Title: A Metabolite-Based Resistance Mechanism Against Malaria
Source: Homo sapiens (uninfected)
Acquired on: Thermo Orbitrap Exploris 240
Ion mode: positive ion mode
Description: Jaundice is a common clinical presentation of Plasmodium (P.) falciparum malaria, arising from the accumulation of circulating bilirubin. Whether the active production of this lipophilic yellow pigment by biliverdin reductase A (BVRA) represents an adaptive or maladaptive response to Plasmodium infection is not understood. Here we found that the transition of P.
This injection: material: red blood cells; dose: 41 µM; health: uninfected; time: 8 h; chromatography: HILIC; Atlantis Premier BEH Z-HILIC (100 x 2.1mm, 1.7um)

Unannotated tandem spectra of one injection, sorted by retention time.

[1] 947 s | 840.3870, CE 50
BEGIN PEAKS
479.2626  72
654.3574  100
767.4388  93
783.8300  47
806.8965  56
END PEAKS

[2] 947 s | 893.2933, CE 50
BEGIN PEAKS
553.3144  56
619.8110  38
654.3605  84
753.1202  42
767.4457  100
820.4778  47
END PEAKS

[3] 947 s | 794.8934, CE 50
BEGIN PEAKS
86.0961  35
110.0715  100
249.2377  35
256.7923  30
618.8862  35
END PEAKS

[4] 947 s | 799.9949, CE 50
BEGIN PEAKS
519.8644  63
654.3616  100
697.7582  84
792.0544  82
END PEAKS

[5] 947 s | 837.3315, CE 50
BEGIN PEAKS
819.5718  100
END PEAKS

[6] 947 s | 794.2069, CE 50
BEGIN PEAKS
84.0807  48
86.0964  48
110.0715  100
294.6906  34
704.2097  38
END PEAKS

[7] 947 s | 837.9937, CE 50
BEGIN PEAKS
110.0713  100
245.8607  31
288.9706  31
495.1356  32
627.7651  33
END PEAKS

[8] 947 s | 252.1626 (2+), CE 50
BEGIN PEAKS
58.0652  6
60.0807  5
67.0542  6
82.0651  4
84.0445  8
84.0807  100
85.0648  6
100.0756  22
117.1023  32
127.0868  6
129.1019  13
133.6156  5
169.0979  14
183.1495  6
228.1706  5
243.6520  5
252.1625  5
375.2234  18
END PEAKS

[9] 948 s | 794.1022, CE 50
BEGIN PEAKS
84.0804  79
110.0716  100
120.0818  51
162.1067  48
END PEAKS

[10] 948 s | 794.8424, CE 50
BEGIN PEAKS
84.0807  87
86.0963  45
110.0708  100
120.0813  59
214.7793  46
580.6013  50
END PEAKS

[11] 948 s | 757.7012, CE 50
BEGIN PEAKS
400.1634  33
654.3598  100
END PEAKS

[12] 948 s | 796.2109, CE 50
BEGIN PEAKS
796.0688  100
796.3903  56
1408.6044  59
1996.9078  59
3410.2617  61
4692.1050  64
END PEAKS

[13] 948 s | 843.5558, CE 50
BEGIN PEAKS
553.3082  42
559.2934  38
654.3589  95
767.4445  100
772.4286  50
774.4335  48
END PEAKS

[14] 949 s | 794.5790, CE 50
BEGIN PEAKS
84.0804  44
86.0962  40
110.0715  100
229.0181  35
516.0725  34
END PEAKS

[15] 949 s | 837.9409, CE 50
BEGIN PEAKS
110.0716  100
120.0813  24
300.0088  24
453.1958  30
540.2493  29
704.4663  32
824.5775  28
END PEAKS

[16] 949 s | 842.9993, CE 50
BEGIN PEAKS
540.2477  55
654.3619  100
END PEAKS

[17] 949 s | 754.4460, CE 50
BEGIN PEAKS
84.0814  100
92.3990  74
99.4418  81
256.5397  97
300.5282  83
499.8222  88
704.5824  93
END PEAKS

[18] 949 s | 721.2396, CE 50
BEGIN PEAKS
484.6523  65
617.3585  84
654.3665  100
END PEAKS

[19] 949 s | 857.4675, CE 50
BEGIN PEAKS
408.4758  100
END PEAKS

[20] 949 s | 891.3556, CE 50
BEGIN PEAKS
400.1615  26
467.1875  31
497.2142  28
524.2372  25
553.3018  39
554.2933  32
637.3372  25
654.3574  79
655.3599  43
696.3798  25
726.3821  24
749.4404  30
767.4415  100
768.4477  41
772.9284  24
820.4821  40
866.5078  31
889.1951  24
END PEAKS

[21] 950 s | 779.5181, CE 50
BEGIN PEAKS
743.6660  100
END PEAKS

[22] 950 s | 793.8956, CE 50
BEGIN PEAKS
89.4342  29
95.3642  26
110.0715  100
120.0816  41
122.3979  32
228.4256  38
END PEAKS

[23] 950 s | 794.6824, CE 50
BEGIN PEAKS
84.0808  45
86.0960  49
110.0713  100
120.0809  31
232.7307  37
648.4581  33
721.7734  35
END PEAKS

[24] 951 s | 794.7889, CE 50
BEGIN PEAKS
84.0809  75
86.0963  57
110.0714  100
682.7225  59
END PEAKS

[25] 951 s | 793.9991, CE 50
BEGIN PEAKS
84.0806  94
97.9669  51
110.0710  100
335.7303  55
565.0659  55
END PEAKS

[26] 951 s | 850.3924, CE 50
BEGIN PEAKS
655.3527  100
663.5805  98
END PEAKS

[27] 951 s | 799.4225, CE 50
BEGIN PEAKS
553.3137  60
607.3348  44
637.3248  49
654.3587  100
733.9249  57
767.4444  92
771.2052  44
784.6482  45
796.8204  62
END PEAKS

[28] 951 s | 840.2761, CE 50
BEGIN PEAKS
453.2107  67
470.8409  67
700.3953  74
767.4372  100
END PEAKS

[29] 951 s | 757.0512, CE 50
BEGIN PEAKS
467.1878  59
468.2066  40
553.3114  81
594.3029  47
612.7067  42
637.3384  50
654.3570  100
706.3957  47
708.3454  52
742.4173  60
749.7201  52
END PEAKS

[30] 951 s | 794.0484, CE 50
BEGIN PEAKS
84.0807  85
86.0965  37
110.0714  100
120.0810  73
291.0009  39
END PEAKS

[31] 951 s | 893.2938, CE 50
BEGIN PEAKS
401.6718  49
445.2196  48
476.2585  42
496.2660  47
524.2450  45
538.2234  44
627.3260  45
654.3683  100
726.3946  52
767.4392  92
885.0683  52
END PEAKS

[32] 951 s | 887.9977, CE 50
BEGIN PEAKS
110.0712  100
120.0809  40
129.1025  35
483.8733  17
END PEAKS

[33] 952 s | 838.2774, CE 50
BEGIN PEAKS
110.0710  100
110.6553  20
120.0807  36
129.1022  37
228.4183  23
END PEAKS

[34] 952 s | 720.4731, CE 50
BEGIN PEAKS
84.0807  56
110.0712  100
512.8494  38
527.9634  43
END PEAKS

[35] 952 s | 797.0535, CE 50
BEGIN PEAKS
445.2081  26
467.1852  34
484.2905  25
524.2495  28
538.2281  38
553.3112  66
554.2943  27
637.3326  29
654.3566  93
655.3601  35
656.3682  28
670.3740  22
749.4456  41
767.4407  100
768.4445  40
772.4247  44
772.9192  24
791.4172  27
END PEAKS

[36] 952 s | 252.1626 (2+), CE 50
BEGIN PEAKS
55.8054  9
59.6647  10
60.0811  12
60.0994  9
70.5759  8
84.0445  9
84.0806  100
100.0755  27
100.1915  9
117.1023  43
129.1024  18
133.6154  14
169.0969  17
404.1200  9
END PEAKS

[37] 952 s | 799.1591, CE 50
BEGIN PEAKS
508.2970  33
554.2941  39
654.3569  39
767.4510  100
END PEAKS

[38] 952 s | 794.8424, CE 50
BEGIN PEAKS
84.0807  72
110.0712  100
169.0787  48
178.9120  42
END PEAKS

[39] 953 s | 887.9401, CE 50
BEGIN PEAKS
103.0547  15
110.0711  100
120.0812  29
129.1027  38
596.8863  18
END PEAKS

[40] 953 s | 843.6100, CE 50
BEGIN PEAKS
412.2163  37
466.2769  45
484.2851  46
497.2206  53
553.3098  48
621.3480  53
654.3591  100
667.3474  43
750.4257  44
767.4456  73
775.4450  38
END PEAKS

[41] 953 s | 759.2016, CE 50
BEGIN PEAKS
594.1539  48
654.3644  100
759.2003  64
END PEAKS

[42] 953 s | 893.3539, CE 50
BEGIN PEAKS
414.8316  35
445.2112  43
482.2592  37
524.2439  29
637.3382  42
654.3624  92
752.4390  36
767.4460  100
772.4172  47
829.4503  40
866.4967  37
END PEAKS

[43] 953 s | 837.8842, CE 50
BEGIN PEAKS
94.3710  29
110.0714  100
129.1032  43
228.4226  33
END PEAKS

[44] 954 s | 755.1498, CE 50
BEGIN PEAKS
83.0589  78
98.8757  93
166.9113  100
172.8684  90
290.8559  86
END PEAKS

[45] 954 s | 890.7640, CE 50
BEGIN PEAKS
445.2074  28
467.1883  30
524.2482  25
553.3116  53
554.2878  29
637.3310  33
654.3547  100
655.3621  36
656.3652  29
749.4393  34
767.4412  97
768.4482  43
772.4301  22
772.9266  24
813.4255  27
820.4869  34
866.5143  38
867.5101  24
END PEAKS

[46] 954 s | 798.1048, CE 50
BEGIN PEAKS
767.4451  100
END PEAKS

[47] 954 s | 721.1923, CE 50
BEGIN PEAKS
654.3510  100
END PEAKS

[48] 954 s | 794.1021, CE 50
BEGIN PEAKS
84.0805  100
110.0711  71
120.0813  67
220.0541  58
297.9994  51
435.2636  49
END PEAKS

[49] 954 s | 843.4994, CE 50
BEGIN PEAKS
439.6635  38
528.2399  42
553.3084  36
654.3611  84
767.4448  100
820.4811  54
828.1295  45
END PEAKS

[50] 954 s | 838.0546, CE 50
BEGIN PEAKS
110.0713  100
129.1019  37
199.8914  28
648.5151  25
END PEAKS

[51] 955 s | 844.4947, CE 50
BEGIN PEAKS
588.0931  62
643.7061  70
654.3638  100
669.3304  65
706.4195  77
767.4375  97
END PEAKS

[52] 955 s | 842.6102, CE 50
BEGIN PEAKS
654.3588  100
655.3658  50
767.4581  94
768.4752  53
795.4316  51
840.0781  46
END PEAKS

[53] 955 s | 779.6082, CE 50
BEGIN PEAKS
400.0401  96
458.6276  100
END PEAKS

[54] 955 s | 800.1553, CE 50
BEGIN PEAKS
427.5696  100
711.7748  91
778.7197  91
END PEAKS

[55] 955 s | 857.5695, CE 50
BEGIN PEAKS
412.8683  83
493.0833  87
493.2812  94
499.8004  91
502.0668  83
505.8840  79
515.3436  91
541.7947  100
578.0700  90
583.0553  94
589.1542  87
597.3284  91
611.1726  84
615.7764  87
660.7275  87
726.9540  93
790.4793  90
END PEAKS

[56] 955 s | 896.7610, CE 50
BEGIN PEAKS
467.1954  78
654.3625  83
767.4486  87
829.4547  83
878.4452  100
END PEAKS

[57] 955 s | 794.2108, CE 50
BEGIN PEAKS
84.0808  43
86.0960  46
110.0712  100
150.0482  37
172.2161  37
297.3571  36
416.0518  36
613.9405  40
END PEAKS

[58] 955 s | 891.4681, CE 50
BEGIN PEAKS
400.1616  39
467.1897  40
553.3100  34
637.3366  39
654.3627  100
655.3611  68
656.3666  34
749.4411  41
767.4465  79
768.4373  45
772.4286  35
772.9279  29
780.4464  30
820.4806  42
842.4570  29
866.5044  42
867.5182  34
878.4624  28
END PEAKS

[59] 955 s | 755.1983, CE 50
BEGIN PEAKS
110.0715  100
204.2287  90
239.1964  79
660.5327  86
END PEAKS

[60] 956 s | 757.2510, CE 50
BEGIN PEAKS
467.1887  35
538.2236  55
553.3132  49
637.3367  48
654.3600  100
656.3625  34
670.3774  33
693.3788  40
754.8569  46
755.6513  51
END PEAKS

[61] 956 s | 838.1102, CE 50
BEGIN PEAKS
98.8729  34
110.0715  100
120.0808  57
152.0859  31
376.9480  37
END PEAKS

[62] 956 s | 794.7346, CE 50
BEGIN PEAKS
84.0808  94
110.0714  100
111.4601  53
228.4379  75
END PEAKS

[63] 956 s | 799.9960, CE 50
BEGIN PEAKS
4407.2280  94
4939.2573  100
END PEAKS

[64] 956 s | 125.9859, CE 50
BEGIN PEAKS
66.9846  52
84.9595  88
108.0443  100
END PEAKS

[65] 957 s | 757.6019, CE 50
BEGIN PEAKS
443.4180  41
538.2333  49
553.3087  59
654.3613  100
693.3870  55
733.3838  44
734.8391  45
752.8984  48
END PEAKS

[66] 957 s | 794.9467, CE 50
BEGIN PEAKS
84.0805  69
86.0964  100
110.0710  54
120.0805  60
129.1024  54
133.1267  56
343.2425  71
547.7098  50
END PEAKS

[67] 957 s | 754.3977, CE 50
BEGIN PEAKS
124.9813  88
131.1554  81
218.0650  96
226.2102  82
263.1483  83
475.3967  100
END PEAKS

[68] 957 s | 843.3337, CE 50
BEGIN PEAKS
401.7636  40
458.7578  37
654.3566  100
655.3649  45
768.4259  49
772.4414  56
820.4899  47
END PEAKS

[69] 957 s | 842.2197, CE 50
BEGIN PEAKS
637.3368  70
654.3584  100
655.3549  78
767.4473  80
768.4412  95
836.7206  65
837.4422  75
END PEAKS

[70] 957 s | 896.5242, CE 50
BEGIN PEAKS
456.3506  72
541.9799  82
654.3670  92
813.4235  100
869.8065  82
END PEAKS

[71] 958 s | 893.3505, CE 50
BEGIN PEAKS
553.3091  61
620.3231  49
654.3486  96
767.4454  100
768.4522  63
772.9268  52
804.9553  49
820.4800  65
866.4940  79
END PEAKS

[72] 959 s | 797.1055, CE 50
BEGIN PEAKS
453.2104  24
466.2752  32
467.1865  39
524.2463  45
538.2252  34
553.3082  48
554.3013  29
636.8494  26
637.3281  24
654.3570  100
655.3676  41
656.3675  44
749.4417  45
767.4434  97
768.4436  35
772.4263  36
791.4076  25
795.4254  28
END PEAKS

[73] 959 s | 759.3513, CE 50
BEGIN PEAKS
553.3041  100
654.3559  100
END PEAKS

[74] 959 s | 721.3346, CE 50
BEGIN PEAKS
449.0402  83
470.8423  100
END PEAKS
